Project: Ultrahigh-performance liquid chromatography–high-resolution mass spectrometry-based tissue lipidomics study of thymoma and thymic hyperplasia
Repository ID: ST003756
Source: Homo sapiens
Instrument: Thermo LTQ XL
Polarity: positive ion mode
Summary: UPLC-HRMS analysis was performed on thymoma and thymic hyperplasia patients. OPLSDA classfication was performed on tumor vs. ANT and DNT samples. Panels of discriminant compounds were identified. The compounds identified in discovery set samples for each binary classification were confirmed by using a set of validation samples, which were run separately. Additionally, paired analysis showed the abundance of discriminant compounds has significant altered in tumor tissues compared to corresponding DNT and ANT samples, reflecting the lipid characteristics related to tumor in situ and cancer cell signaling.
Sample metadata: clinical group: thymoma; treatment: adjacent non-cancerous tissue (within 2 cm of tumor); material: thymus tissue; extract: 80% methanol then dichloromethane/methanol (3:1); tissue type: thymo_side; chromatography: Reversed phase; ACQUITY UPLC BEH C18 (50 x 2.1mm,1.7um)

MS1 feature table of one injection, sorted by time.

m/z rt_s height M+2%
742.679 955 4.0e3 -
712.643 956 3.7e4 -
861.871 956 1.1e4 -
196.784 956 8.9e3 -
766.690 957 7.3e4 7
738.659 957 6.7e4 -
936.820 957 1.4e4 20
874.722 957 1.1e4 -
900.739 957 5.8e3 -
151.096 957 5.0e3 -
158.117 957 4.6e3 -
630.616 958 1.7e4 -
962.835 958 1.6e4 28
879.760 959 7.2e3 -
836.731 959 6.8e3 -
196.781 959 6.6e3 -
757.631 959 5.4e3 -
769.628 959 5.3e3 -
604.600 959 5.3e3 -
696.647 959 4.6e3 -
795.643 959 4.2e3 -
878.756 960 6.0e3 -
948.785 960 5.7e3 -
897.752 960 3.5e3 -
893.797 961 2.0e4 -
821.660 961 6.7e3 -
794.689 961 4.4e3 -
837.635 961 3.4e3 -
920.825 962 4.0e4 -
895.811 962 5.4e3 -
116.143 963 6.3e4 -
946.840 963 3.3e4 -
867.723 963 4.7e3 -
174.127 963 3.4e3 -
726.658 964 1.2e4 -
218.138 964 6.9e3 -
678.673 964 6.5e3 -
588.605 964 5.7e3 -
972.855 964 4.9e3 -
878.777 964 4.3e3 -
150.112 964 3.4e3 -
847.676 965 3.8e3 -
896.748 966 6.4e3 -
873.690 966 5.2e3 -
307.054 966 3.9e3 -
852.763 966 3.7e3 -
752.674 967 4.5e4 -
908.745 967 9.1e3 -
272.937 967 5.5e3 -
886.748 967 3.6e3 -
352.247 967 3.5e3 -
102.645 968 1.7e4 -
899.706 968 1.6e4 -
880.714 968 9.9e3 -
950.812 968 4.8e3 -
882.736 968 4.1e3 -
944.767 969 4.1e4 -
102.533 969 3.0e4 -
1022.357 969 1.8e4 71
918.751 969 1.6e4 -
915.680 969 7.2e3 -
110.483 969 5.5e3 -
856.720 969 5.1e3 -
1082.832 969 4.4e3 -
125.593 970 5.8e4 -
125.482 970 5.7e4 -
125.370 970 5.1e4 -
125.704 970 3.3e4 -
972.799 970 2.8e4 26
753.677 970 1.8e4 -
909.750 970 6.0e3 -
1186.373 970 4.7e3 -
887.752 970 3.6e3 -
829.703 971 1.5e4 -
196.783 971 8.0e3 -
1129.279 971 6.7e3 -
1180.323 971 6.6e3 79
1179.321 971 5.4e3 -
502.314 971 5.4e3 -
1170.338 971 4.1e3 -
892.771 972 1.2e4 -
802.762 972 1.1e4 -
830.721 972 9.5e3 -
808.725 972 6.9e3 -
318.942 972 5.1e3 -
885.754 972 3.9e3 -
847.820 973 1.2e4 -
922.835 973 7.8e3 -
783.644 973 3.4e3 -
806.721 974 7.4e4 -
778.690 974 7.2e4 4
948.854 974 8.2e3 -
834.742 974 3.5e3 -
794.687 974 3.5e3 -
832.736 976 3.6e4 -
221.060 976 3.1e4 -
856.736 976 8.0e3 -
724.715 976 4.3e3 -
838.747 976 4.0e3 -
129.102 976 3.7e3 -
804.705 977 3.6e4 -
974.814 977 1.5e4 -
882.753 977 7.8e3 69
922.840 977 7.1e3 -
196.788 977 7.1e3 -
910.783 977 5.8e3 -
133.105 977 4.7e3 -
191.085 977 3.8e3 -
771.645 978 6.3e3 -
885.772 978 5.4e3 -
740.675 979 5.8e4 11
103.122 979 1.6e4 -
172.133 979 5.8e3 -
925.721 979 4.2e3 -
823.675 980 1.5e4 -
797.659 980 7.6e3 -
846.727 980 5.0e3 -
813.633 980 4.2e3 -
839.649 981 7.0e3 -
748.714 981 3.7e3 -
124.039 981 3.6e3 -
139.049 981 3.5e3 -
865.664 982 7.2e3 -
724.679 982 4.3e3 -
849.691 983 2.1e4 -
166.086 983 3.3e3 -
102.757 984 7.0e4 -
847.736 984 8.0e3 -
198.668 984 6.7e3 -
902.795 984 4.0e3 -
198.663 984 3.4e3 -
1068.345 985 5.1e4 70
891.681 985 1.3e4 -
196.784 985 1.1e4 -
1096.375 985 7.1e3 -
899.769 985 5.8e3 -
429.269 985 5.7e3 -
879.737 985 4.7e3 -
102.869 986 6.3e4 -
901.721 986 4.1e4 22
133.706 986 1.7e4 -
133.817 986 1.7e4 -
102.980 986 1.4e4 -
133.595 986 1.3e4 -
1097.378 986 9.5e3 37
224.195 986 7.0e3 -
938.806 986 4.5e3 -
217.691 986 4.3e3 -
633.635 986 4.0e3 -
618.143 986 3.8e3 -
224.446 986 3.5e3 -
875.707 987 2.8e4 23
917.695 987 2.3e4 17
897.731 987 1.5e4 -
820.719 987 1.1e4 -
871.718 987 9.9e3 -
794.676 987 6.3e3 -
700.625 987 3.9e3 -
871.682 987 3.7e3 -
897.679 987 3.6e3 -
231.203 987 3.5e3 -
1100.376 987 3.4e3 -
196.781 988 1.3e4 -
924.854 988 8.1e3 -
198.671 988 7.8e3 -
980.859 988 5.4e3 -
965.850 988 4.2e3 -
432.236 988 3.6e3 -
1110.866 988 3.5e3 -
706.705 988 3.4e3 -
974.814 989 5.0e4 21
754.690 989 3.9e4 12
102.309 989 1.5e4 -
912.779 989 4.7e3 -
102.129 990 5.9e3 -
792.729 990 4.7e3 -
804.778 991 1.5e4 -
849.835 991 9.7e3 -
950.791 991 6.6e3 -
198.674 991 6.3e3 -
872.789 991 6.2e3 -
464.371 991 5.9e3 -
173.201 991 3.9e3 -
186.148 991 3.8e3 -
938.795 991 3.6e3 -
738.694 993 5.4e3 -
785.659 993 4.9e3 -
685.201 993 3.8e3 -
1140.935 993 3.5e3 -
850.788 993 3.5e3 -
884.768 994 6.8e4 -
976.830 994 4.5e4 20
912.798 994 3.8e4 -
171.185 994 6.6e3 -
811.675 994 4.7e3 -
228.990 994 3.8e3 -
908.767 994 3.7e3 -
158.081 994 3.5e3 -
146.081 994 3.3e3 -
338.341 995 4.3e3 -
250.971 995 3.7e3 -
102.533 996 3.3e4 -
102.645 996 2.0e4 -
105.648 996 1.4e4 -
927.737 996 1.1e4 -
158.964 996 5.1e3 -
943.715 996 4.5e3 -
938.815 996 3.7e3 -
196.778 997 8.5e3 -
808.719 997 8.2e3 -
1142.363 998 2.1e4 107
799.678 998 5.3e3 -
798.744 998 5.3e3 -
134.986 998 4.7e3 -
1117.883 998 4.4e3 -
867.682 999 1.0e4 -
841.667 999 5.0e3 -
1170.395 999 3.6e3 -
924.775 1000 1.0e4 -
851.776 1000 8.9e3 -
825.691 1001 1.1e4 -
851.708 1001 2.6e4 21
872.586 1001 8.8e3 -
942.809 1001 6.0e3 -
873.172 1001 5.0e3 -
956.862 1002 1.3e4 -
916.791 1002 1.0e4 -
873.594 1002 9.5e3 -
899.682 1002 9.4e3 -
221.411 1002 8.6e3 -
211.691 1002 8.4e3 -
1111.630 1002 5.8e3 -
211.942 1002 5.5e3 -
150.112 1002 4.9e3 -
903.736 1003 4.6e4 23
796.725 1003 3.8e4 -
196.780 1003 3.6e4 -
283.741 1003 3.0e4 -
218.195 1003 2.8e4 -
224.699 1003 2.4e4 -
823.741 1003 2.0e4 -
901.842 1003 1.9e4 -
198.671 1003 1.8e4 -
218.446 1003 1.5e4 -
913.795 1003 1.3e4 -
224.950 1003 1.2e4 -
198.668 1003 1.1e4 -
873.080 1003 9.1e3 -
872.470 1003 8.4e3 -
856.740 1003 7.8e3 -
882.755 1003 7.7e3 -
196.701 1003 7.5e3 -
872.506 1003 7.5e3 -
855.730 1003 7.3e3 -
315.361 1003 6.1e3 -
1142.257 1003 6.1e3 -
601.454 1003 5.8e3 -
388.341 1003 5.2e3 -
151.061 1003 4.6e3 -
893.695 1004 2.8e4 33
954.845 1004 2.8e4 -
919.710 1004 2.3e4 27
273.493 1004 2.2e4 -
873.645 1004 1.6e4 -
873.034 1004 1.0e4 -
873.071 1004 9.5e3 -
241.449 1004 7.3e3 -
940.811 1004 7.0e3 -
218.321 1004 5.9e3 -
190.775 1004 5.9e3 -
123.091 1004 5.8e3 -
755.180 1004 4.0e3 -
877.722 1005 6.8e4 21
100.313 1005 1.8e4 -
198.673 1005 1.8e4 -
898.925 1005 1.0e4 -
982.875 1005 9.5e3 -
872.518 1005 6.2e3 -
939.807 1005 6.0e3 -
524.430 1005 5.9e3 -
187.126 1005 5.8e3 -
157.133 1005 3.4e3 -
196.784 1006 1.5e4 -
198.675 1006 1.4e4 -
385.349 1006 7.6e3 -
910.781 1006 7.6e3 -
175.163 1006 6.5e3 -
256.175 1006 6.5e3 -
766.689 1006 5.6e3 -
976.828 1007 1.9e4 -
307.054 1007 3.9e3 -
294.982 1007 3.6e3 -
926.775 1008 6.0e3 -
158.081 1008 5.3e3 -
681.481 1008 4.5e3 -
660.638 1008 4.0e3 -
194.060 1008 3.9e3 -
360.361 1009 7.1e3 -
734.735 1009 6.1e3 -
112.075 1009 4.5e3 -
228.989 1009 4.3e3 -
318.942 1009 3.5e3 -
228.195 1009 3.4e3 -
105.648 1010 8.3e3 -
865.723 1010 6.2e3 -
122.096 1010 4.5e3 -
240.180 1010 3.8e3 -
778.692 1010 3.5e3 -
978.845 1011 4.8e4 20
103.130 1011 2.7e4 -
325.219 1011 8.5e3 -
981.863 1011 3.7e3 -
124.039 1011 3.6e3 -
117.146 1011 3.5e3 -
102.757 1012 3.4e4 -
912.797 1012 2.0e4 -
102.869 1012 1.9e4 -
929.752 1012 9.1e3 -
105.872 1012 8.2e3 -
709.511 1012 6.2e3 -
436.340 1013 4.1e4 -
940.828 1013 9.0e3 -
839.706 1013 6.9e3 -
158.964 1013 6.6e3 -
114.091 1013 6.3e3 -
813.691 1013 6.2e3 -
891.738 1013 5.9e3 -
811.737 1013 3.5e3 -
324.216 1014 6.0e4 -
126.054 1014 5.9e3 -
826.775 1014 5.7e3 -
250.972 1014 4.7e3 -
134.986 1014 4.4e3 -
352.247 1014 3.4e3 -
194.117 1014 3.4e3 -
102.129 1015 4.7e3 -
272.937 1015 3.4e3 -
852.799 1016 1.5e4 -
869.697 1016 4.5e3 -
900.684 1018 1.8e4 -
198.669 1018 1.5e4 -
849.843 1018 7.1e3 -
875.489 1018 7.0e3 -
103.316 1018 6.4e4 -
905.752 1018 4.4e4 -
273.493 1018 2.7e4 -
198.672 1018 2.4e4 -
875.889 1018 2.1e4 -
874.557 1018 2.0e4 -
875.071 1018 1.0e4 -
858.757 1018 9.0e3 -
907.759 1018 8.7e3 -
198.664 1018 7.4e3 -
901.772 1019 6.4e4 23
196.782 1019 5.0e4 -
218.699 1019 4.5e4 -
283.741 1019 4.3e4 -
895.712 1019 4.0e4 23
225.203 1019 2.6e4 -
825.758 1019 2.1e4 -
875.650 1019 1.9e4 -
941.826 1019 1.8e4 -
965.787 1019 1.6e4 -
875.123 1019 1.6e4 -
618.105 1019 1.5e4 -
225.453 1019 1.5e4 -
225.705 1019 1.4e4 -
852.775 1019 1.3e4 -
221.915 1019 1.2e4 -
315.362 1019 1.1e4 -
875.359 1019 1.1e4 -
212.195 1019 1.1e4 -
1142.264 1019 1.1e4 -
256.175 1019 1.1e4 -
218.824 1019 1.1e4 -
198.686 1019 9.1e3 -
196.700 1019 8.7e3 -
1111.635 1019 8.5e3 -
222.043 1019 7.3e3 -
198.675 1020 2.4e4 -
881.743 1020 2.2e4 -
218.950 1020 2.2e4 -
875.727 1020 2.1e4 -
874.998 1020 1.9e4 -
794.687 1020 1.9e4 -
429.240 1020 1.8e4 -
904.798 1020 1.8e4 -
875.638 1020 1.7e4 -
100.537 1020 1.6e4 -
874.510 1020 1.5e4 -
241.449 1020 1.1e4 -
918.806 1020 9.7e3 -
320.975 1020 8.3e3 -
196.861 1020 8.1e3 -
212.446 1020 7.9e3 -
524.454 1020 7.2e3 -
984.894 1020 6.7e3 -
190.775 1020 5.9e3 -
900.846 1021 7.5e4 58
900.755 1021 7.5e4 54
